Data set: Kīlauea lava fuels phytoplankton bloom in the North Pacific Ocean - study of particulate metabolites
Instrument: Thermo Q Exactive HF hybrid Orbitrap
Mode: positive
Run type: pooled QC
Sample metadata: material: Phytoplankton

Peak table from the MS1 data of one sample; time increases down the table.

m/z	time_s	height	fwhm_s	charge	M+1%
141.0063	701	4.1e4	17	-	-
145.0751	701	6.1e4	5	-	-
214.2563	701	3.7e4	5	-	-
101.9802	701	1.2e5	2	-	-
166.8995	701	3.6e4	5	-	-
110.0817	702	4.5e4	6	-	-
256.2634	703	3.1e5	4	1	21
284.2945	703	4.6e4	4	-	-
90.0087	703	4.3e4	3	-	-
140.1433	703	3.2e4	7	-	-
209.9872	703	2.5e5	442	-	-
248.1700	703	3.2e4	20	-	-
115.0591	704	3.8e4	3	-	-
267.9175	704	3.1e4	19	-	-
139.9878	705	3.4e5	10	-	-
244.9573	705	1.1e5	2	-	-
254.9861	705	1.1e5	2	-	-
132.0352	705	1.0e5	4	-	-
303.8835	705	7.7e4	3	-	-
504.3101	705	4.7e4	7	-	-
112.5200	705	4.7e4	2	-	-
448.2903	705	4.3e4	5	-	-
531.8435	705	4.2e4	19	-	-
494.8113	705	4.0e4	14	-	-
171.9594	705	4.0e4	25	-	-
101.7685	705	3.8e4	21	-	-
102.3010	705	3.7e4	6	-	-
144.5323	705	3.2e4	4	-	-
168.9985	705	3.7e4	22	-	-
111.0237	705	3.7e4	11	-	-
151.1117	705	3.4e4	26	-	-
459.2525	706	4.9e4	7	-	-
507.4252	706	4.5e4	4	-	-
196.0065	706	3.4e4	10	-	-
524.4520	707	5.6e4	5	-	-
251.0466	707	7.1e4	3	-	-
476.2793	708	3.7e5	7	1	35
441.2419	708	2.0e5	6	1	30
102.0914	708	1.1e5	11	-	-
102.0877	708	8.9e4	3	-	-
